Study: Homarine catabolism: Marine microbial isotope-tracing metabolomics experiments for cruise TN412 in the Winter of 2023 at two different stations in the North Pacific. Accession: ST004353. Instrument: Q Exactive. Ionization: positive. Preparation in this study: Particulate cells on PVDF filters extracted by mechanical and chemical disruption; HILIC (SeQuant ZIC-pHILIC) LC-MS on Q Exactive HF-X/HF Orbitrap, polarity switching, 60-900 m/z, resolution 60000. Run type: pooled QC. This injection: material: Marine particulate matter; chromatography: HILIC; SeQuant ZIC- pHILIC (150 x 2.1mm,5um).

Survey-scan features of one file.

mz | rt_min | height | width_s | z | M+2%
84.045 | 12.07 | 5.4e5 | 11 | - | -
130.050 | 12.09 | 2.0e6 | 11 | 1 | 2
333.129 | 12.10 | 1.8e6 | 11 | 1 | 2
62.061 | 12.12 | 5.0e5 | 19 | 1 | -
97.992 | 12.15 | 4.2e5 | 10 | - | -
92.037 | 12.20 | 5.4e5 | 159 | - | -
140.004 | 12.20 | 4.5e5 | 213 | - | -
62.061 | 12.26 | 5.1e5 | 9 | - | -
84.012 | 12.28 | 3.7e5 | 39 | - | -
82.538 | 12.29 | 3.7e5 | 20 | - | -
149.023 | 12.31 | 3.2e5 | 189 | - | -
98.072 | 12.34 | 4.4e5 | 57 | - | -
112.087 | 12.34 | 3.4e5 | 4 | - | -
124.087 | 12.34 | 3.3e5 | 83 | - | -
110.072 | 12.34 | 3.2e5 | 4 | - | -
181.031 | 12.47 | 1.9e6 | 214 | - | -
83.061 | 12.51 | 5.9e5 | 40 | - | -
106.050 | 12.55 | 3.6e5 | 10 | - | -
98.072 | 12.63 | 8.6e5 | 4 | - | -
73.077 | 12.63 | 7.7e5 | 5 | - | -
112.087 | 12.63 | 6.1e5 | 4 | - | -
140.082 | 12.63 | 4.1e5 | 4 | - | -
101.071 | 12.63 | 3.8e5 | 4 | - | -
97.077 | 12.63 | 3.6e5 | 4 | - | -
137.082 | 12.63 | 3.5e5 | 5 | - | -
97.992 | 12.64 | 5.0e5 | 30 | - | -
142.052 | 12.66 | 3.9e5 | 218 | - | -
62.061 | 12.69 | 5.4e5 | 56 | - | -
84.012 | 12.69 | 3.8e5 | 19 | - | -
74.097 | 12.70 | 7.1e5 | 37 | - | -
148.061 | 12.76 | 5.6e6 | 10 | 1 | 3
130.050 | 12.76 | 1.2e6 | 9 | 1 | 3
84.045 | 12.76 | 9.2e5 | 9 | 1 | 4
154.074 | 12.76 | 7.6e5 | 10 | - | -
149.058 | 12.76 | 5.3e5 | 10 | 1 | 13
153.077 | 12.76 | 5.0e5 | 10 | - | -
97.992 | 12.86 | 5.0e5 | 12 | - | -
97.992 | 13.01 | 5.0e5 | 18 | - | -
166.065 | 13.14 | 1.0e6 | 218 | 1 | -
139.018 | 13.15 | 4.5e5 | 86 | - | -
